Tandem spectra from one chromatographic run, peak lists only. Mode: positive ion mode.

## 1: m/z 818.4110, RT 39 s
# high, 30-100%
415.2115; 432.2387
# mid, 5-30%
119.0859; 281.1394; 387.1801; 404.2078; 818.4028
# low, 0-5%
121.0688; 135.0810; 267.1231; 295.1182; 434.3083; 442.2553; 443.2720

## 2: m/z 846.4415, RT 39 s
# high, 30-100%
415.2107; 432.2375
# mid, 5-30%
119.0860; 281.1399; 846.4384
# low, 0-5%
135.0801

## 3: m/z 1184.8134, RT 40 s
# high, 30-100%
434.3113; 809.5588
# mid, 5-30%
1184.8092

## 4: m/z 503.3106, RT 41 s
# high, 30-100%
89.1094; 503.3104
# mid, 5-30%
72.0830
# low, 0-5%
88.0835; 89.0807; 119.0848; 195.0390; 415.2356; 416.2254; 437.1852; 441.2149; 443.2078; 458.2183; 501.6930

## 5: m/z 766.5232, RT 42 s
# high, 30-100%
376.2592; 393.2855
# mid, 5-30%
374.2439; 749.4930; 766.5137
# low, 0-5%
453.1667

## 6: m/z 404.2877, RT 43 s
# high, 30-100%
105.0705; 387.1819
# mid, 5-30%
121.0654; 175.0153; 267.1196; 331.1293; 369.1654; 376.2593; 404.2913
# low, 0-5%
93.0728; 119.0493; 129.0551; 147.0653; 275.0743; 275.1762; 292.2070; 302.1863

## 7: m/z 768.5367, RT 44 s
# high, 30-100%
376.2591; 393.2851
# mid, 5-30%
751.5086; 768.5336

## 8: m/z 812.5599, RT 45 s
# high, 30-100%
376.2601; 398.2400; 420.2842; 437.3118; 812.5642
# mid, 5-30%
336.2293; 393.2832; 421.3152; 795.5397
# low, 0-5%
392.2516; 414.2231; 436.3238

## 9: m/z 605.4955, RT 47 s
# high, 30-100%
230.2480; 605.5040
# low, 0-5%
376.2589; 411.3028; 455.1635; 545.1922

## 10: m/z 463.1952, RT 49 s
# high, 30-100%
59.0631; 430.0895; 463.2001
# mid, 5-30%
59.0718; 376.2614

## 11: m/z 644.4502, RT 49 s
# high, 30-100%
230.2477; 644.4551
# mid, 5-30%
450.3061
# low, 0-5%
459.2768; 627.4209

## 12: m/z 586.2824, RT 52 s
# high, 30-100%
195.0354; 586.2839
# mid, 5-30%
116.9681; 392.2550; 434.2550; 478.3219
# low, 0-5%
134.9771; 377.9579; 434.2691; 523.9072

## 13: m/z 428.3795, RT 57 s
# high, 30-100%
59.0621; 195.0389; 411.2871; 428.3853
# mid, 5-30%
85.0346; 123.1119; 247.8957; 281.0421; 307.9798

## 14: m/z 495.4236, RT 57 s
# high, 30-100%
437.3709; 495.4270
# mid, 5-30%
59.0628; 184.0709; 195.0409; 216.9491; 331.1537; 354.2720; 374.9477; 374.9897; 392.9465; 437.1992; 460.2199
# low, 0-5%
59.0695; 185.0856; 301.0778

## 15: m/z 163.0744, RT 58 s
# high, 30-100%
77.0400; 105.0355; 163.0784
# mid, 5-30%
51.0292
# low, 0-5%
53.0400; 129.0676; 147.0940

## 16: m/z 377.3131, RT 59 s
# high, 30-100%
256.9648; 274.9768; 377.3162
# mid, 5-30%
123.1174; 304.2270
# low, 0-5%
98.9756; 214.9507; 238.1745; 261.1002; 276.1736; 292.9851; 293.2064; 303.1859; 316.9786

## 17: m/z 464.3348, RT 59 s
# high, 30-100%
429.2633; 464.3319
# mid, 5-30%
327.2338; 355.2301; 355.2641; 383.2540; 401.2662; 429.2978; 447.2715
# low, 0-5%
187.1158; 291.2076; 309.2217; 337.2170; 366.4219; 373.2331; 401.2298; 447.0864; 447.3022

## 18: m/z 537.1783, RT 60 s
# high, 30-100%
195.0365
# mid, 5-30%
116.9672; 537.1783
# low, 0-5%
134.9775; 282.0457; 312.8504; 372.8893; 416.9356; 432.8625; 504.1130; 520.1311

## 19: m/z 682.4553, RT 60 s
# high, 30-100%
665.4379
# mid, 5-30%
479.3102; 563.3713; 581.3738
# low, 0-5%
600.4788; 622.1906; 647.4128; 647.4320

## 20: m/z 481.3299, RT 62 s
# high, 30-100%
481.3308
# mid, 5-30%
401.2708; 434.2548; 478.3178
# low, 0-5%
59.0665; 300.9889; 338.9731; 376.9540; 404.2499; 420.9695; 434.2755; 436.2717; 437.2703; 437.2986; 448.2665; 449.2731; 451.2902; 463.3731

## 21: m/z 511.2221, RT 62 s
# high, 30-100%
393.1398; 511.2278
# mid, 5-30%
119.0855; 215.0516; 293.0959; 390.9776; 408.9868; 433.1971
# low, 0-5%
175.0161; 275.0721; 433.1619

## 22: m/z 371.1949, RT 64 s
# high, 30-100%
59.0630; 268.2622; 371.1962
# mid, 5-30%
195.0358; 335.2971; 353.2809
# low, 0-5%
116.9695; 329.0008; 336.2516; 354.2174

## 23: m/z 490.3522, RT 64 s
# high, 30-100%
490.3510
# mid, 5-30%
431.2211
# low, 0-5%
85.0308; 86.0982; 88.0234; 107.0902; 109.1019; 116.9661; 223.1656; 285.2496; 296.2570

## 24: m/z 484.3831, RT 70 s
# high, 30-100%
411.2659; 467.3566; 484.3791
# mid, 5-30%
133.0872; 157.1007; 175.0202; 229.2188; 290.2687; 327.2055; 355.2018; 379.3169; 467.3267
# low, 0-5%
57.0753; 231.0740; 467.3932

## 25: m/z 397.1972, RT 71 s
# high, 30-100%
216.9457; 256.9642; 397.1975
# mid, 5-30%
101.0210; 107.0928; 119.0882; 133.0673; 135.0867; 149.0976; 234.9594; 263.1279; 274.9782; 276.9581; 277.0262; 316.9877; 337.2145; 338.9666; 380.3067

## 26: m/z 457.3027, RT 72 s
# high, 30-100%
59.0634; 337.2073; 457.3015
# mid, 5-30%
256.9669; 294.9425; 314.9859; 316.9802; 319.1920; 336.9771; 396.9795; 396.9927; 397.0815; 397.2236; 440.2607
# low, 0-5%
232.9820; 251.0036; 314.9926; 399.3148

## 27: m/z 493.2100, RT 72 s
# high, 30-100%
493.2115
# mid, 5-30%
119.0827; 251.0505; 307.1092; 375.1328; 415.1648; 432.9518; 433.0267; 478.2970; 478.3241
# low, 0-5%
83.0467; 83.0563; 195.0278; 217.0148; 308.1996; 330.9578

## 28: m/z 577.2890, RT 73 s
# high, 30-100%
577.2886
# mid, 5-30%
59.0624; 184.0735; 456.9422
# low, 0-5%
430.9616; 456.9593; 516.9731; 517.1577; 517.2989

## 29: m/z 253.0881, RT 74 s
# high, 30-100%
59.0631; 116.9683; 195.0353
# mid, 5-30%
253.0878
# low, 0-5%
88.9379; 114.9526; 134.9800; 152.9883

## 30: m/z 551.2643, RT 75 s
# high, 30-100%
551.2658
# mid, 5-30%
59.0641; 119.0866; 534.2461
# low, 0-5%
119.0599; 120.0916; 448.1962; 533.2554

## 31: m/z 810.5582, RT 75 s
# high, 30-100%
810.5504
# mid, 5-30%
616.1726; 793.5283
# low, 0-5%
131.0689; 133.0842; 177.1138; 247.2066; 291.2344; 335.2577; 424.3301; 557.1608; 617.4106; 775.5203; 793.4937; 807.9808

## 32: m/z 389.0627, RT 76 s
# high, 30-100%
116.9680; 195.0358
# mid, 5-30%
134.9792; 371.0536; 389.0670
# low, 0-5%
118.9853; 152.9919

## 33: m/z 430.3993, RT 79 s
# high, 30-100%
59.0631; 85.0298; 430.4011
# mid, 5-30%
234.1239; 371.2729; 395.2975
# low, 0-5%
123.1156

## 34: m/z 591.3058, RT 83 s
# high, 30-100%
574.4042; 591.3054
# mid, 5-30%
59.0631; 133.0862; 291.2361
# low, 0-5%
89.0617; 177.1124; 247.2057; 248.2122; 292.2358; 336.2631; 447.2622; 449.1540; 470.1638; 530.3705; 533.3469; 573.3913; 573.4155

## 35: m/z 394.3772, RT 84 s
# high, 30-100%
377.2611; 394.3768
# mid, 5-30%
195.1206; 227.1995; 229.9325; 293.0025; 293.2007; 351.3395; 377.3232
# low, 0-5%
70.0675; 89.0603; 133.0871; 149.0234; 210.1297; 294.1839; 303.1856; 306.2778; 376.2608

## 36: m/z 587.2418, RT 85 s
# high, 30-100%
587.2408
# mid, 5-30%
59.0637; 195.0365
# low, 0-5%
184.0691; 217.0193; 253.1014; 339.2838; 464.9419; 502.3396; 527.1841; 545.5082

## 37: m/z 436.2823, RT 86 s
# high, 30-100%
264.2676; 436.2794
# mid, 5-30%
282.2845; 355.2256; 362.2439; 401.2305; 418.2558
# low, 0-5%
213.0897; 264.2928; 269.1573; 271.9744; 281.2279; 315.9840; 316.0003; 327.2249; 376.2617; 419.2475

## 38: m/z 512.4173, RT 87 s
# high, 30-100%
512.4104
# mid, 5-30%
216.0656; 327.2012; 377.1532; 377.1753; 417.1897; 495.2331; 495.3897
# low, 0-5%
85.0981; 89.0613

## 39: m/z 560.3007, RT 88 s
# high, 30-100%
59.0627; 560.3051
# mid, 5-30%
195.0382; 439.2197; 439.9239; 440.1178; 440.1643; 441.9658; 500.1671; 500.2485; 500.2800; 500.3195; 502.3372; 507.3680; 516.1703; 518.3087
# low, 0-5%
116.9740; 441.9940

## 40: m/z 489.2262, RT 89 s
# high, 30-100%
105.0685; 489.2266
# mid, 5-30%
181.0510; 195.0365; 237.0851; 369.1616; 383.1335; 391.3424; 392.3439; 395.4811
# low, 0-5%
119.0442

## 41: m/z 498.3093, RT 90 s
# high, 30-100%
184.0731; 185.0769; 186.0777
# mid, 5-30%
439.2405; 480.3259
# low, 0-5%
86.1002; 124.9975; 127.0061; 372.9610; 453.2457; 480.3446

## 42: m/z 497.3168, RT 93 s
# high, 30-100%
184.0736; 479.3314
# mid, 5-30%
104.1082; 125.0000; 185.0761
# low, 0-5%
86.0979; 105.1113; 314.2770; 478.3255; 495.7483

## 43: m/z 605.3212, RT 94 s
# high, 30-100%
605.3228
# mid, 5-30%
59.0646; 217.0184; 411.0488
# low, 0-5%
104.1089; 262.0826; 314.2745; 397.1797; 411.0934; 442.3171; 486.2626; 545.3098; 545.3392; 546.3600; 547.3534; 588.4216

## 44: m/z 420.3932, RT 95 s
# high, 30-100%
377.3516; 403.2449; 420.3929
# mid, 5-30%
70.0668; 129.0213; 185.0759; 213.0784; 313.0153; 325.0420; 329.1631; 332.2961; 334.3145; 385.3404; 402.3021
# low, 0-5%
139.0074; 157.0087; 259.1570; 363.3438

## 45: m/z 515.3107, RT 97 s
# high, 30-100%
515.3136
# mid, 5-30%
104.1073; 475.2106; 478.2593; 478.3249; 485.7770
# low, 0-5%
86.0989; 89.0600; 162.9431; 163.0156; 184.0707; 192.9546; 286.9297; 313.2711; 316.9496; 419.1914; 431.1791; 449.1934

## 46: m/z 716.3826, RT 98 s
# high, 30-100%
184.0725; 522.3541
# mid, 5-30%
716.3830
# low, 0-5%
504.3406

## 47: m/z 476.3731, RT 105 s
# high, 30-100%
476.3735
# mid, 5-30%
313.2747; 415.2189; 433.2307
# low, 0-5%
85.0296; 121.1035; 144.1028; 195.0378; 353.2696; 441.3195; 458.2893; 459.2724; 474.8468

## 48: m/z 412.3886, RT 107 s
# high, 30-100%
59.0627; 412.3921
# mid, 5-30%
217.0158; 218.0222; 232.9841; 395.2475
# low, 0-5%
348.2971

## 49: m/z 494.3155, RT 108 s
# high, 30-100%
195.0352
# mid, 5-30%
116.9692; 217.0273; 282.2767; 300.2849; 339.2851; 494.3212
# low, 0-5%
104.1094; 124.9985; 217.0210; 308.1104; 339.2692

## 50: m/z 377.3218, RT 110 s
# high, 30-100%
256.9668; 377.3221
# mid, 5-30%
71.0888; 123.1161; 195.0424; 195.1258; 274.9750
# low, 0-5%
59.0618; 100.1151; 116.9637; 196.9174; 317.0293

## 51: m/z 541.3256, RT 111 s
# high, 30-100%
541.3272
# mid, 5-30%
104.1065; 184.0708; 347.2648; 483.3270; 483.3689; 504.3379; 523.3314
# low, 0-5%
162.9410; 327.1908; 347.3073; 482.3556; 488.3415; 500.7652; 504.3210; 511.7985; 523.3604; 524.2131

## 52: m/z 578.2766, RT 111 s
# high, 30-100%
457.2022; 475.2126; 518.2537
# mid, 5-30%
578.2744
# low, 0-5%
192.9584; 321.2093; 401.1836; 536.2634

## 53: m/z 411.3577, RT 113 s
# high, 30-100%
217.0181
# mid, 5-30%
59.0634; 411.3581
# low, 0-5%
149.0233; 355.2066

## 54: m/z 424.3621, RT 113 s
# high, 30-100%
407.3371; 424.3569
# mid, 5-30%
89.0620; 133.0856; 149.0230; 239.1493; 407.2440; 407.2618
# low, 0-5%
71.0892; 85.1040; 151.0971; 177.1124; 230.2440; 257.2515; 301.2863; 304.2178; 319.2807; 366.1646

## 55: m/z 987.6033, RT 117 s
# high, 30-100%
480.3062; 987.6000
# mid, 5-30%
339.2869; 367.2855; 462.2973; 508.3028; 707.2451; 793.2056
# low, 0-5%
427.0091; 507.3698; 508.7886; 510.3484; 532.3246; 926.5377; 927.5002; 927.5377

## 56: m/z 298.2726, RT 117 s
# high, 30-100%
196.9114
# mid, 5-30%
109.1121; 136.9258; 137.9068; 150.0279; 164.1470; 274.9741; 281.2558

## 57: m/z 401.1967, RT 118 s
# high, 30-100%
401.1939
# mid, 5-30%
341.0927

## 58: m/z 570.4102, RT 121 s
# high, 30-100%
512.3593
# mid, 5-30%
184.0741; 371.2284; 376.3156; 494.3522; 511.2791; 511.3565; 570.4036
# low, 0-5%
104.1074; 133.0850; 185.0764; 510.3504; 540.3188; 553.4283

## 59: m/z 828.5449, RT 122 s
# high, 30-100%
828.5369
# mid, 5-30%
440.3226; 473.2680; 510.3500; 514.2071; 532.3321; 533.3388; 688.3312; 767.4410
# low, 0-5%
104.1089; 548.3190; 663.1376; 706.2960; 767.4125

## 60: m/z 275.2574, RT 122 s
# high, 30-100%
113.9504; 154.9772; 256.9671; 275.2558
# mid, 5-30%
56.9721; 57.0739; 71.9473; 89.0649; 98.9753; 107.0708; 131.9657; 159.0997; 214.9573; 214.9957; 217.0178
# low, 0-5%
59.0645; 155.9979; 172.9406

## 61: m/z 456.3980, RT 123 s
# high, 30-100%
456.3924
# mid, 5-30%
368.2930; 374.3051; 439.3703
# low, 0-5%
72.0808; 84.0878; 149.0184; 251.0022; 368.3085; 382.3156; 385.3239

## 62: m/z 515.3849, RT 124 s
# high, 30-100%
515.3922
# mid, 5-30%
59.0635; 185.0765; 195.0315; 247.1256

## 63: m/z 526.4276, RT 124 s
# high, 30-100%
327.2027; 526.4250
# mid, 5-30%
89.0605; 133.0859; 177.1111; 343.2697; 509.4132
# low, 0-5%
195.0325; 221.1395; 327.2373; 332.2786; 341.3023; 405.9323; 466.1928; 509.1885; 509.3878

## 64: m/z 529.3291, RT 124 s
# high, 30-100%
469.2673; 470.2744
# mid, 5-30%
59.0656; 86.1002; 104.1066; 162.9464; 195.0413; 335.1169; 470.2520
# low, 0-5%
335.1380; 499.8147

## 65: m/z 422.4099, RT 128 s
# high, 30-100%
379.3676; 422.4103
# mid, 5-30%
70.0670; 334.3109; 336.3241; 365.3517
# low, 0-5%
89.1094; 98.0970; 195.0359; 265.2527; 294.2778; 327.0390

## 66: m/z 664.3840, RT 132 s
# high, 30-100%
647.3553; 664.3845
# mid, 5-30%
265.1099; 295.1180; 428.3759; 464.3083; 517.2104; 517.2313; 535.2244; 558.2100; 558.2269; 606.2397
# low, 0-5%
105.0725; 184.0741; 219.1761; 259.1685; 427.2748; 573.2894

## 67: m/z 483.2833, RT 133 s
# high, 30-100%
292.2949; 441.2083; 459.2139
# mid, 5-30%
136.9327; 192.9587; 223.0638; 224.0625; 283.0572; 283.1772; 284.0500; 310.3159; 346.9648; 358.0691; 374.1049; 403.1932; 446.2997; 464.3052; 466.1200

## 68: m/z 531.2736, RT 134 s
# high, 30-100%
119.0866; 531.2693
# mid, 5-30%
133.0688; 472.3033
# low, 0-5%
184.0748; 195.0330; 235.1508; 274.2768; 411.0426; 411.1986; 470.9605

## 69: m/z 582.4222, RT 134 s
# high, 30-100%
184.0735; 524.3693
# mid, 5-30%
582.4260
# low, 0-5%
506.3617

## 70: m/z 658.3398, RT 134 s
# high, 30-100%
195.0360; 464.3133; 658.3383
# mid, 5-30%
116.9706; 310.3115
# low, 0-5%
93.0735; 464.3400; 486.3008

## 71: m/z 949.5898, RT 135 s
# high, 30-100%
486.2943; 949.5994
# mid, 5-30%
443.2542
# low, 0-5%
464.3096

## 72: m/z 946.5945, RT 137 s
# high, 30-100%
464.3129; 946.5906
# mid, 5-30%
446.3041; 459.2130; 861.4523; 879.4847; 886.4496; 904.5143; 922.5267
# low, 0-5%
292.2976; 310.3136; 341.3070; 441.2130; 625.2606; 656.2739; 752.6201; 884.4601

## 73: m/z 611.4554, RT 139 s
# high, 30-100%
295.1945; 313.2054; 551.4343
# mid, 5-30%
355.2184; 491.2286; 569.4474; 611.4496
# low, 0-5%
331.2154; 373.2284; 417.1649; 594.4019

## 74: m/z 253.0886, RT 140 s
# high, 30-100%
59.0632; 116.9682; 195.0363
# mid, 5-30%
134.9786; 253.0901
# low, 0-5%
88.9372; 114.9529; 152.9886

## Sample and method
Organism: Mus musculus
Material: Sciatic Nerve
Health: diabetic
Method: positive ion mode
Genotype: db/db diabetic
Study: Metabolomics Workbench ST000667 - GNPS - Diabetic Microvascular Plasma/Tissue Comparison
